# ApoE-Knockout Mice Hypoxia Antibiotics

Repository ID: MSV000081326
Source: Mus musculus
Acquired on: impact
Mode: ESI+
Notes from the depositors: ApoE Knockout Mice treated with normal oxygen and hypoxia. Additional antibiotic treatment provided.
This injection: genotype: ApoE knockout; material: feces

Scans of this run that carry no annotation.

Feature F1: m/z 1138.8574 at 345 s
95.0864 (3), 104.1044 (3), 137.0293 (3), 146.9829 (7), 184.0371 (5), 184.0735 (100), 185.0760 (6), 365.9854 (3), 574.4947 (3), 577.5100 (4), 578.5263 (4), 599.5041 (5), 600.5062 (5), 697.4778 (5), 698.4716 (5), 723.3956 (3), 723.4982 (8), 725.5052 (3), 734.5757 (9), 735.5707 (5), 756.4273 (3), 756.5472 (11), 757.5437 (3), 760.5833 (15), 761.5886 (7), 782.5701 (18), 783.5707 (15), 784.5746 (4)

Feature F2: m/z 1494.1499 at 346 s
86.0974 (2), 92.8777 (2), 104.1118 (2), 184.0739 (100), 185.0774 (8), 186.0756 (2), 198.0912 (2), 723.5096 (2), 734.3532 (1), 734.4166 (2), 734.5686 (24), 735.4705 (2), 735.4846 (2), 735.5700 (11), 736.5826 (3), 737.5909 (2), 749.5746 (2), 756.5424 (2), 760.4508 (2), 760.5864 (22), 761.5903 (11), 762.5830 (2), 774.5941 (1), 782.5518 (3), 783.5734 (2), 846.7010 (1), 1479.2212 (1), 1494.1581 (14)

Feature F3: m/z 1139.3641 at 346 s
86.0956 (5), 146.9832 (14), 184.0738 (100), 185.0786 (13), 247.2389 (3), 551.4882 (4), 574.4789 (4), 599.5016 (10), 601.5258 (4), 697.4833 (5), 698.4658 (3), 699.4806 (4), 723.4907 (6), 724.4835 (4), 734.5585 (7), 735.5741 (4), 756.5505 (15), 757.5449 (6), 760.5821 (14), 761.5794 (7), 762.5423 (3), 762.5826 (5), 774.6014 (6), 782.5651 (18), 783.5000 (6), 783.5745 (15), 784.5787 (3), 785.6145 (3)

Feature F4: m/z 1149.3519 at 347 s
86.0977 (3), 146.9816 (11), 164.9929 (2), 184.0740 (100), 185.0766 (8), 186.0769 (2), 198.0907 (4), 577.5201 (3), 578.5107 (2), 599.5018 (7), 600.5085 (4), 723.4904 (12), 724.4957 (7), 735.5760 (1), 756.4803 (1), 756.5500 (6), 757.5568 (3), 758.5330 (1), 760.5830 (17), 761.4806 (1), 761.5877 (6), 762.6019 (3), 774.6035 (2), 775.5985 (1), 782.5659 (39), 783.5710 (16), 784.5750 (6), 785.5770 (2)

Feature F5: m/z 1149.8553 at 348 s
86.0958 (2), 104.1086 (2), 124.9997 (3), 146.9824 (13), 164.9939 (2), 184.0736 (100), 185.0757 (5), 573.4767 (3), 577.5183 (4), 578.5256 (1), 599.5037 (8), 600.4997 (4), 697.4705 (2), 698.4857 (2), 723.3721 (2), 723.4874 (15), 724.4982 (6), 756.5511 (6), 757.5557 (3), 758.5553 (2), 760.5820 (25), 761.5838 (10), 762.5837 (3), 763.5840 (1), 774.5955 (1), 782.5637 (41), 783.5693 (22), 784.5744 (7)

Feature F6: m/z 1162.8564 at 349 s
86.0940 (5), 146.9816 (32), 164.9924 (6), 184.0737 (75), 185.0794 (6), 198.0899 (5), 239.2389 (6), 577.5132 (7), 578.5322 (4), 599.5021 (22), 600.5009 (10), 601.5084 (6), 723.4907 (31), 724.4968 (12), 725.4918 (4), 726.5084 (4), 760.5853 (7), 761.5852 (10), 782.4686 (6), 782.5655 (100), 783.4263 (5), 783.5712 (45), 784.5744 (16), 785.5798 (5), 786.5945 (5), 787.6020 (4), 808.5836 (7), 809.5876 (5)

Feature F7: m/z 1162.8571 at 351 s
86.0941 (4), 97.0889 (3), 146.9823 (38), 164.9927 (6), 184.0747 (58), 185.0764 (9), 198.0912 (5), 264.2646 (3), 479.3099 (4), 577.5193 (9), 578.5259 (3), 599.4970 (22), 600.5063 (6), 602.5093 (4), 723.4915 (27), 724.4966 (15), 725.5052 (4), 749.5147 (4), 760.5858 (8), 761.5887 (6), 782.4468 (5), 782.5658 (100), 783.5714 (46), 784.5742 (11), 786.6030 (5), 808.5829 (8), 809.5833 (3), 810.5908 (4)

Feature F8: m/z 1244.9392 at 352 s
86.0967 (7), 95.0900 (1), 109.0969 (2), 146.9815 (15), 147.9875 (2), 164.9937 (2), 184.0702 (2), 206.0536 (2), 375.1661 (1), 500.3162 (2), 527.3339 (2), 577.5153 (5), 578.5236 (4), 599.4982 (10), 600.5090 (8), 601.5082 (2), 723.4907 (19), 724.4990 (9), 725.4858 (1), 725.5013 (2), 726.4940 (1), 782.3360 (2), 782.4363 (4), 782.5657 (100), 783.3842 (2), 783.5685 (48), 784.5709 (15), 785.5743 (3)

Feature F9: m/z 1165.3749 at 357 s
86.0975 (5), 146.9832 (30), 147.9855 (4), 184.0745 (81), 185.0773 (10), 504.3447 (6), 577.5230 (12), 599.4984 (21), 600.5015 (19), 601.5225 (4), 723.4921 (44), 724.5001 (11), 725.5096 (5), 749.5084 (5), 751.5193 (4), 756.5530 (6), 760.5792 (13), 761.5951 (8), 763.5898 (6), 775.6022 (7), 782.5649 (100), 783.5692 (53), 784.5724 (15), 786.5903 (5), 787.6121 (8), 788.6073 (4), 808.5779 (11), 810.6033 (5)

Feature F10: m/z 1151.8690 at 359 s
86.0954 (3), 146.9832 (11), 164.9985 (3), 184.0744 (100), 185.0759 (4), 186.0778 (3), 198.0923 (2), 577.5184 (4), 599.5025 (9), 600.5026 (4), 697.4733 (1), 723.4908 (13), 724.4920 (5), 725.4900 (1), 756.5475 (3), 757.5569 (2), 760.5818 (24), 761.5856 (9), 762.5873 (3), 774.6025 (2), 775.6143 (1), 782.5665 (38), 783.5703 (17), 784.5684 (6), 785.5813 (2), 786.5817 (2)

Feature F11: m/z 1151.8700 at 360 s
86.0951 (2), 146.9822 (14), 147.9884 (2), 164.9929 (3), 184.0737 (100), 185.0760 (5), 186.0717 (2), 198.0890 (1), 577.5180 (4), 599.5027 (11), 600.5078 (3), 601.5051 (1), 697.4815 (1), 723.4918 (14), 724.4906 (5), 725.4941 (4), 756.5524 (3), 757.5651 (2), 760.4142 (1), 760.5841 (22), 761.5843 (12), 762.5842 (3), 774.5895 (1), 782.4130 (1), 782.5650 (40), 783.5698 (21), 784.5733 (6), 785.5706 (2)

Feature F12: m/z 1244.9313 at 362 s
86.0675 (8), 86.0908 (11), 146.9818 (33), 164.9974 (5), 184.0717 (12), 478.3274 (6), 502.3197 (8), 577.5184 (10), 578.5199 (7), 579.5191 (5), 599.4987 (15), 600.5124 (17), 601.5031 (4), 723.4031 (7), 723.4895 (34), 724.4971 (15), 725.3630 (6), 743.4954 (6), 770.3674 (8), 782.4576 (6), 782.5665 (100), 783.4571 (14), 783.5656 (66), 784.5655 (19), 785.6049 (10)

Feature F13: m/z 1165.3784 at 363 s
104.1069 (6), 146.9819 (41), 184.0735 (100), 185.0779 (8), 186.0832 (8), 198.0892 (9), 204.0888 (6), 577.5123 (7), 599.4506 (6), 599.4994 (20), 600.5033 (8), 601.5212 (6), 603.5372 (6), 723.3893 (5), 723.4910 (47), 724.4937 (14), 725.5007 (7), 749.5023 (7), 760.5801 (12), 761.5837 (7), 775.6166 (5), 782.5662 (96), 783.5672 (53), 784.5724 (29), 785.5809 (6), 786.6031 (11), 808.5842 (18), 809.5790 (8)

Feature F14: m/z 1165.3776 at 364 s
86.0963 (7), 146.9819 (18), 184.0741 (100), 185.0767 (6), 186.0809 (5), 198.0904 (7), 467.2423 (3), 577.5123 (6), 578.5274 (3), 599.3511 (3), 599.4994 (16), 600.3494 (4), 600.5032 (6), 723.4920 (19), 724.5016 (13), 725.4831 (4), 760.5811 (14), 761.5844 (3), 782.4495 (6), 782.5670 (62), 783.5685 (48), 784.5740 (17), 785.5784 (4), 786.5916 (9), 787.6008 (6), 788.6039 (4), 808.5746 (7), 809.5822 (3)

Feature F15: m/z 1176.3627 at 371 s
86.0940 (8), 97.0301 (9), 97.1027 (10), 146.9829 (22), 184.0744 (100), 185.0769 (16), 204.0861 (10), 325.1737 (8), 445.2728 (8), 505.3214 (7), 577.5336 (8), 599.5029 (9), 625.5081 (8), 723.4792 (9), 749.5156 (12), 756.5547 (12), 760.5798 (15), 761.5843 (13), 782.5645 (54), 783.5674 (19), 784.5504 (10), 784.5942 (15), 788.5978 (9), 808.5813 (25), 809.5900 (9), 810.5931 (13), 832.5715 (12), 833.5899 (9)

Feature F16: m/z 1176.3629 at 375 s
86.0934 (7), 125.0153 (9), 146.9828 (32), 184.0730 (100), 185.0738 (10), 599.5129 (12), 600.5035 (10), 625.5194 (9), 723.3707 (9), 723.4951 (14), 724.4970 (11), 749.5240 (12), 750.5190 (7), 760.5097 (7), 760.5850 (16), 761.5940 (11), 774.5905 (7), 782.5657 (46), 783.5659 (29), 784.5687 (10), 787.5801 (7), 808.5862 (15), 809.5876 (9), 810.5851 (18), 811.6136 (7), 812.6137 (9), 832.5857 (8), 835.5916 (8)

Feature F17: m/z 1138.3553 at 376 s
98.9876 (3), 139.0037 (3), 146.9814 (11), 180.1477 (2), 184.0732 (100), 185.0785 (6), 198.0945 (3), 573.4863 (5), 577.5128 (6), 578.5270 (5), 599.5052 (4), 697.4741 (3), 697.6580 (3), 698.4641 (3), 722.3893 (3), 723.4974 (11), 724.4982 (3), 734.5056 (4), 734.5618 (8), 735.5618 (6), 756.5447 (10), 757.5443 (7), 760.5768 (19), 761.5836 (6), 762.5906 (3), 782.5649 (22), 783.5701 (9), 784.5687 (5)

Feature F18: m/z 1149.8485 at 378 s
86.0966 (3), 124.9979 (2), 146.9821 (10), 164.9948 (2), 184.0739 (100), 185.0783 (8), 186.0752 (1), 198.0907 (2), 577.5194 (3), 578.5222 (2), 599.5040 (9), 600.5043 (6), 697.4801 (1), 698.4703 (1), 723.4954 (11), 724.4950 (7), 725.4965 (3), 756.5497 (2), 757.5500 (1), 760.5828 (26), 761.5880 (10), 762.5825 (3), 774.5972 (1), 782.4082 (1), 782.5664 (34), 783.5697 (14), 784.5770 (7), 785.5828 (1)

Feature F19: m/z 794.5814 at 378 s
81.0673 (4), 86.0967 (4), 98.0941 (3), 100.1182 (3), 120.9607 (5), 123.1154 (3), 125.0006 (6), 131.1585 (3), 146.9822 (19), 162.9573 (6), 168.0652 (3), 184.0252 (7), 184.0735 (100), 185.0342 (3), 185.0765 (16), 186.0776 (5), 513.3499 (4), 579.5275 (4), 591.5372 (4), 599.4962 (5), 611.5131 (4), 625.5156 (4), 734.5565 (6), 739.4687 (5), 749.4991 (4), 750.5068 (5), 782.5646 (8), 790.6082 (3)

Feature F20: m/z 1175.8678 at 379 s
86.0915 (8), 98.9837 (7), 105.1085 (9), 146.9813 (45), 164.9920 (8), 184.0751 (100), 185.0754 (13), 186.0731 (8), 198.0917 (9), 267.2869 (8), 577.5193 (8), 599.5070 (9), 649.5041 (9), 650.5210 (7), 724.4981 (13), 749.5126 (12), 760.5653 (26), 761.5901 (8), 780.5651 (7), 782.5677 (36), 783.4692 (8), 783.5718 (29), 784.5725 (11), 808.5854 (25), 809.5880 (13), 810.5973 (18), 832.5866 (7), 1137.2867 (8)

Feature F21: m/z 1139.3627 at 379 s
86.0989 (3), 87.0978 (4), 146.9827 (13), 147.0092 (3), 164.9922 (4), 184.0737 (100), 185.0590 (5), 185.0773 (4), 573.4965 (4), 577.5112 (3), 599.4935 (6), 698.4772 (6), 723.4896 (5), 724.5010 (6), 734.5692 (9), 735.5773 (4), 756.4714 (4), 756.5525 (13), 757.5466 (5), 758.5613 (4), 760.5810 (18), 761.5836 (8), 762.5735 (4), 775.5936 (3), 782.5645 (20), 783.4218 (4), 783.5677 (19), 784.5869 (4)

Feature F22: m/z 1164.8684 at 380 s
86.0961 (6), 146.9827 (15), 164.9933 (3), 184.0736 (100), 185.0771 (8), 198.0883 (5), 239.2408 (3), 441.2351 (3), 577.5162 (6), 578.5173 (5), 599.4223 (5), 599.5023 (14), 600.5032 (8), 723.4931 (18), 724.4932 (11), 725.4969 (4), 726.4832 (3), 749.5118 (3), 756.5504 (3), 760.5858 (11), 761.5901 (5), 782.5635 (57), 783.5688 (23), 784.5696 (9), 786.5927 (5), 808.5822 (10), 809.5822 (3), 810.5941 (5)

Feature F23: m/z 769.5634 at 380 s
86.0895 (1), 95.0853 (1), 125.0017 (3), 146.9821 (11), 164.9924 (3), 184.0738 (100), 185.0770 (4), 186.0805 (2), 194.0568 (1), 577.5174 (4), 578.5103 (1), 579.5272 (1), 599.5023 (6), 600.5027 (2), 723.4901 (8), 724.4976 (4), 756.5523 (1), 760.5861 (4), 761.5918 (2)

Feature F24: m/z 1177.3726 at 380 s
86.0976 (8), 146.9005 (7), 146.9806 (36), 184.0736 (100), 185.0799 (21), 363.1790 (8), 577.5035 (7), 599.5025 (11), 600.4973 (8), 601.5057 (7), 723.4893 (24), 725.4857 (8), 750.5050 (8), 760.5744 (18), 761.5674 (9), 762.5888 (8), 773.5186 (7), 782.5660 (46), 783.5649 (44), 784.5126 (7), 784.5682 (10), 786.6106 (9), 787.5923 (8), 808.5827 (16), 809.5899 (16), 810.5976 (12), 812.6242 (12), 834.5834 (9)

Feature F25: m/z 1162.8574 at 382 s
86.0962 (5), 146.9826 (22), 164.9941 (8), 184.0285 (5), 184.0742 (100), 185.0760 (10), 198.0887 (8), 577.5178 (8), 599.5017 (23), 600.5077 (11), 601.5065 (5), 723.4928 (23), 724.4941 (11), 749.5083 (5), 756.5743 (4), 760.5831 (11), 761.5843 (10), 762.5876 (6), 782.4457 (4), 782.5653 (85), 783.5703 (37), 784.5724 (6), 785.5626 (6), 786.5999 (10), 808.5785 (16), 809.5048 (5), 809.5926 (5), 810.5931 (4)

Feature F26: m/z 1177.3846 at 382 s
86.0966 (8), 146.9805 (35), 164.9955 (10), 184.0744 (100), 198.0882 (16), 204.0977 (8), 599.5027 (15), 600.5069 (11), 601.5086 (8), 603.5442 (10), 605.5663 (8), 625.5217 (13), 626.5121 (9), 649.5154 (10), 723.4839 (20), 749.5145 (9), 750.5095 (15), 760.5737 (16), 774.5793 (12), 782.5665 (55), 783.5725 (45), 784.5754 (10), 786.6033 (8), 808.5768 (30), 809.5795 (9), 810.5786 (13), 812.6177 (9), 833.5835 (8)

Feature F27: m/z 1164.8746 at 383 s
86.0974 (7), 146.9817 (24), 164.9933 (3), 184.0742 (100), 185.0764 (13), 198.0888 (3), 573.4716 (5), 577.5267 (5), 578.5228 (4), 599.5029 (13), 600.4984 (7), 601.5052 (4), 626.5146 (3), 723.4954 (20), 724.4940 (12), 725.5018 (3), 749.5095 (6), 750.5116 (3), 760.5801 (23), 761.5775 (10), 782.5655 (58), 783.4003 (4), 783.5704 (31), 784.5747 (11), 785.5793 (4), 786.5865 (6), 808.5877 (12), 809.5859 (5)

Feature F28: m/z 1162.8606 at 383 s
124.9998 (3), 146.9804 (24), 164.9947 (3), 184.0739 (100), 185.0760 (11), 198.0875 (7), 526.3191 (4), 577.5201 (8), 578.5034 (5), 599.5019 (16), 600.5092 (8), 625.5114 (4), 723.4941 (29), 724.4995 (12), 749.5177 (4), 750.5105 (3), 760.5839 (20), 761.5844 (10), 762.5627 (4), 782.5663 (76), 783.5692 (43), 784.5759 (15), 786.5906 (6), 787.6088 (4), 788.6080 (4), 808.5767 (12), 809.5693 (6), 809.5848 (5)

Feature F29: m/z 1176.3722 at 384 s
86.0953 (12), 109.1046 (6), 146.9823 (31), 184.0745 (100), 184.1065 (6), 198.0800 (7), 419.9523 (5), 578.5198 (7), 599.4991 (9), 600.5182 (9), 625.5178 (7), 626.4181 (5), 650.5250 (6), 723.4926 (16), 749.5066 (7), 750.3645 (6), 760.5844 (12), 774.5135 (8), 782.5689 (32), 783.5079 (10), 783.5756 (19), 784.5674 (14), 788.6133 (9), 808.5734 (23), 809.5955 (10), 810.6017 (18), 813.6265 (6), 832.5843 (9)

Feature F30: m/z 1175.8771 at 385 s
75.0979 (5), 146.9847 (11), 161.1066 (4), 184.0743 (100), 185.0771 (5), 198.0831 (4), 265.2466 (4), 542.2706 (5), 599.5055 (7), 626.5383 (4), 723.4923 (20), 724.4969 (8), 725.4706 (5), 750.5051 (6), 760.5728 (9), 774.4925 (5), 782.4716 (5), 782.5632 (31), 783.5748 (23), 784.5248 (5), 784.5736 (7), 786.5943 (6), 808.5814 (11), 809.5832 (8), 810.4786 (5), 810.6017 (10), 811.6062 (5), 832.5790 (6)

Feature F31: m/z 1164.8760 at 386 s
146.9826 (14), 164.9906 (3), 184.0729 (100), 185.0766 (4), 198.0881 (6), 467.2543 (6), 577.5163 (5), 578.5242 (4), 599.5021 (10), 600.5104 (7), 625.5106 (3), 723.4922 (22), 724.5031 (6), 725.5055 (2), 751.5215 (3), 760.5103 (3), 760.5823 (13), 761.5835 (5), 762.5880 (5), 774.5914 (3), 782.5643 (47), 783.5690 (34), 784.5698 (12), 785.5799 (3), 786.5933 (6), 808.5833 (9), 809.5875 (9), 810.5912 (3)

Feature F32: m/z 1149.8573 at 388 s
86.0958 (2), 125.0003 (2), 146.9822 (12), 164.9951 (3), 184.0742 (100), 185.0767 (6), 186.0757 (1), 198.0896 (2), 577.5154 (4), 578.5237 (2), 599.4999 (9), 600.5123 (3), 723.4915 (10), 724.4937 (5), 756.5509 (2), 757.5588 (1), 760.5833 (25), 761.5853 (10), 762.5939 (3), 782.3577 (1), 782.5656 (40), 783.5666 (14), 784.5720 (3), 786.5954 (1)

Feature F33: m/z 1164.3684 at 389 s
124.9989 (5), 146.9417 (4), 146.9819 (18), 164.9908 (5), 184.0734 (100), 185.0780 (9), 198.0922 (4), 478.3233 (3), 577.5185 (8), 599.5031 (11), 600.5054 (9), 723.4949 (20), 724.4976 (12), 725.4988 (6), 749.5083 (5), 760.5835 (12), 761.5835 (8), 782.4656 (3), 782.5651 (61), 783.5685 (39), 784.5768 (5), 786.5951 (10), 787.6017 (3), 788.6105 (3), 808.5791 (9), 809.5897 (4), 810.5976 (3), 812.5886 (3)

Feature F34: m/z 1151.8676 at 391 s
86.0967 (3), 104.1060 (1), 124.9997 (1), 146.9821 (8), 164.9910 (2), 184.0742 (100), 185.0776 (9), 186.0789 (1), 577.5182 (3), 578.5170 (2), 579.5163 (1), 599.5023 (6), 600.4991 (5), 601.5103 (1), 723.4899 (11), 724.4957 (5), 725.4965 (2), 756.5572 (1), 760.5853 (21), 761.5849 (9), 762.5892 (3), 774.5887 (1), 775.6125 (1), 782.5654 (31), 783.5722 (13), 784.5726 (5)

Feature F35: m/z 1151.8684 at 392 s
86.0955 (3), 125.0021 (2), 146.9818 (11), 184.0740 (100), 185.0770 (7), 186.0793 (1), 198.0909 (2), 467.2487 (1), 577.5184 (5), 578.5234 (2), 599.5025 (9), 600.5013 (2), 697.4760 (2), 723.4904 (11), 724.4929 (4), 725.5028 (1), 756.5548 (1), 757.5541 (1), 760.5840 (19), 761.5870 (10), 762.5947 (2), 763.5941 (1), 782.5645 (33), 783.5694 (15), 784.5745 (6)

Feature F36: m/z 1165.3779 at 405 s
86.1008 (4), 146.9846 (12), 164.9928 (3), 184.0739 (100), 185.0766 (7), 186.0794 (3), 239.2401 (2), 577.5214 (6), 578.5269 (3), 599.4985 (12), 600.5074 (4), 625.5139 (4), 723.4186 (4), 723.4921 (15), 724.4937 (9), 749.5081 (5), 750.5117 (3), 760.5863 (12), 761.5909 (5), 782.5652 (49), 783.5735 (26), 784.5730 (6), 785.5734 (3), 786.5975 (10), 788.6168 (3), 808.5761 (6), 809.5925 (3), 810.5848 (4)

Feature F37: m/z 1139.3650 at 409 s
87.0960 (5), 146.9832 (9), 184.0037 (5), 184.0742 (100), 185.0784 (6), 186.0722 (5), 577.5159 (4), 578.5167 (4), 599.4274 (7), 599.4946 (6), 723.4881 (6), 724.4182 (4), 724.5021 (5), 725.4957 (5), 734.5632 (5), 735.5757 (5), 736.5511 (5), 737.5914 (6), 756.5515 (25), 757.5571 (7), 758.5391 (4), 760.5734 (12), 761.5915 (5), 762.5844 (5), 782.5112 (6), 782.5703 (27), 783.5679 (9), 784.5524 (6)

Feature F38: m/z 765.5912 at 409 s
86.0971 (1), 125.0002 (3), 184.0743 (100), 185.0775 (25), 186.0782 (10), 761.5820 (1), 762.5896 (4), 763.5948 (1)

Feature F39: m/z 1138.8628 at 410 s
86.0970 (4), 124.9129 (4), 125.0034 (6), 146.9822 (13), 183.9469 (4), 184.0732 (100), 185.0817 (4), 186.0774 (4), 551.4968 (4), 574.4813 (3), 575.4843 (3), 578.5137 (4), 599.5007 (4), 600.5157 (4), 697.4702 (5), 723.2676 (4), 723.4793 (3), 724.4918 (4), 734.5662 (11), 735.5756 (5), 756.5509 (16), 757.5426 (6), 760.5836 (14), 761.5946 (10), 762.5906 (4), 782.5678 (15), 783.5697 (12), 784.5702 (8)

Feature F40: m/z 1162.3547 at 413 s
86.0946 (4), 146.9832 (25), 164.9934 (6), 184.0736 (100), 185.0740 (14), 198.0935 (6), 577.5185 (12), 578.4852 (4), 578.5215 (5), 599.5042 (20), 600.5046 (10), 625.5245 (5), 723.4879 (26), 724.4927 (15), 749.5060 (5), 756.5469 (4), 760.5820 (18), 761.5834 (12), 782.4792 (8), 782.5663 (81), 783.5709 (34), 784.5742 (7), 785.5879 (6), 786.5840 (6), 787.5944 (5), 808.5784 (13), 809.5809 (16), 810.5810 (5)

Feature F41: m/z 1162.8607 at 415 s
86.0980 (8), 124.9964 (5), 146.9828 (13), 164.9940 (4), 184.0733 (100), 185.0762 (7), 198.0881 (4), 525.9147 (4), 578.5240 (5), 599.4980 (16), 600.5060 (4), 603.5328 (5), 625.5160 (4), 723.4937 (23), 724.4973 (14), 725.4981 (5), 756.5414 (5), 760.5817 (11), 761.5831 (4), 762.5848 (5), 782.5660 (69), 783.5683 (37), 784.5745 (8), 785.5817 (5), 786.5991 (7), 787.6109 (4), 808.5782 (12), 809.5843 (7)

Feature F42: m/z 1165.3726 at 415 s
95.0803 (4), 146.9823 (25), 164.9939 (5), 184.0737 (100), 185.0756 (9), 186.0799 (5), 467.2527 (4), 526.3257 (4), 577.5240 (4), 578.5248 (4), 599.5024 (19), 600.5074 (11), 626.5114 (5), 723.4905 (23), 724.4953 (10), 725.4981 (5), 749.5150 (11), 760.5806 (18), 761.5864 (12), 774.6041 (5), 782.5649 (59), 783.5670 (38), 784.5735 (12), 786.5970 (10), 788.6369 (4), 808.5840 (16), 809.5593 (6), 810.5920 (9)

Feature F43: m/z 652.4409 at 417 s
95.0881 (7), 97.1026 (8), 113.0924 (7), 115.0769 (9), 137.0549 (8), 197.0303 (7), 218.1546 (100), 219.1599 (19), 236.2113 (6), 250.2410 (6), 264.2723 (6), 265.2739 (6), 266.2453 (5), 266.2860 (5), 294.2776 (8), 302.3110 (6), 314.2862 (8), 435.2060 (6), 435.2986 (56), 436.3003 (17), 437.3121 (6), 636.5409 (6), 636.5840 (4), 637.4168 (11)

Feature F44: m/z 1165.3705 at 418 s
86.0964 (6), 124.9995 (3), 146.9812 (27), 164.9925 (4), 184.0733 (100), 185.0754 (9), 198.0885 (5), 577.5213 (4), 599.5055 (11), 600.5061 (8), 627.5294 (3), 723.4928 (22), 724.4996 (6), 725.5024 (7), 749.5052 (7), 760.5760 (15), 761.5829 (7), 762.6063 (5), 775.5892 (3), 782.4760 (4), 782.5640 (55), 783.4695 (4), 783.5649 (31), 784.5776 (11), 786.5944 (9), 787.5952 (4), 808.5838 (10), 809.5660 (5)

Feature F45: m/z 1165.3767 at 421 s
86.0968 (10), 123.1156 (4), 146.9830 (31), 184.0742 (100), 185.0785 (16), 198.0797 (5), 467.2577 (4), 577.5179 (13), 578.5048 (4), 599.4987 (12), 600.4984 (7), 625.5173 (5), 626.5190 (5), 723.4918 (24), 724.4963 (15), 760.5861 (20), 761.5840 (8), 762.6025 (5), 782.5634 (73), 783.4871 (4), 783.5715 (30), 784.5713 (12), 785.5634 (5), 786.6042 (9), 787.5953 (4), 800.6153 (6), 808.5860 (9), 809.5887 (6)

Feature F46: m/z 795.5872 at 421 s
87.1004 (7), 97.0673 (7), 141.1248 (8), 146.9839 (37), 147.9862 (7), 184.0741 (100), 185.0793 (7), 233.1788 (6), 262.2129 (6), 265.1685 (7), 314.2850 (6), 339.3029 (16), 441.2142 (6), 455.2658 (6), 460.3019 (8), 467.3051 (7), 577.5319 (9), 592.5391 (5), 599.5024 (7), 613.5182 (12), 614.5157 (11), 737.5013 (13), 739.2003 (7), 739.4550 (9), 740.4576 (6), 749.5078 (6), 782.5622 (11), 783.5681 (8)

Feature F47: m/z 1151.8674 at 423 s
86.0931 (2), 98.9717 (2), 146.9843 (12), 184.0736 (100), 185.0770 (8), 186.0799 (2), 198.0916 (3), 467.2500 (2), 468.2438 (2), 496.3271 (2), 577.5190 (4), 599.5009 (7), 600.4934 (2), 698.4798 (2), 723.4916 (13), 724.5028 (10), 725.5080 (2), 757.5525 (2), 760.5880 (23), 761.5853 (9), 762.5819 (3), 763.6055 (3), 782.5640 (42), 783.5695 (25), 783.9231 (2), 784.5709 (6), 786.5972 (2), 808.5875 (2)

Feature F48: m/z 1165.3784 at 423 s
86.0859 (6), 146.9814 (25), 164.9891 (7), 184.0734 (100), 185.0765 (19), 186.0757 (5), 467.2559 (7), 599.5013 (20), 600.5079 (6), 625.5208 (8), 723.4909 (43), 724.4321 (6), 724.5016 (18), 725.4958 (10), 760.5803 (15), 761.5706 (9), 763.5582 (6), 782.5665 (73), 783.5690 (57), 784.5714 (15), 785.5890 (8), 786.5996 (14), 787.6030 (7), 808.5084 (6), 808.5900 (10), 809.5938 (8), 810.5467 (6), 810.5920 (7)

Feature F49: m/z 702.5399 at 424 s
86.0841 (7), 101.0788 (15), 146.9882 (11), 153.1122 (9), 166.0670 (7), 184.0062 (8), 184.0736 (100), 185.0792 (7), 214.2545 (6), 223.0625 (10), 225.0447 (7), 226.0575 (6), 281.0509 (12), 285.0106 (7), 299.0376 (8), 299.0596 (11), 313.2732 (7), 339.2876 (14), 341.0221 (10), 355.0704 (11), 356.0710 (14), 357.0561 (6), 359.0324 (16), 361.0324 (7), 429.0804 (8), 438.2848 (9), 445.1168 (8), 700.4324 (6)

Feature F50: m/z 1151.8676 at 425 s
63.0156 (2), 146.9823 (12), 164.9947 (2), 184.0732 (100), 185.0751 (9), 186.0878 (4), 198.0907 (4), 573.4919 (2), 577.5137 (5), 578.5111 (4), 599.4946 (6), 600.4995 (4), 721.9827 (2), 723.4058 (3), 723.4897 (11), 723.5533 (3), 724.4981 (4), 725.4925 (5), 756.5487 (3), 760.4602 (3), 760.5803 (27), 761.5875 (12), 762.5858 (5), 774.5931 (3), 782.5663 (30), 783.3836 (2), 783.5712 (23), 784.5784 (4)

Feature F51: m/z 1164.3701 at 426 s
86.0943 (8), 146.9832 (40), 164.9957 (10), 184.0743 (100), 185.0757 (12), 198.0872 (10), 577.5239 (7), 578.5220 (7), 599.5042 (40), 600.5088 (9), 625.5253 (7), 723.4972 (57), 724.5013 (11), 725.4940 (8), 749.4982 (7), 756.5620 (6), 760.5814 (23), 761.5757 (8), 782.4693 (10), 782.5656 (95), 783.5727 (42), 784.5742 (28), 785.5590 (16), 786.5987 (8), 787.5894 (6), 808.5959 (12), 809.5338 (6), 809.5942 (7)
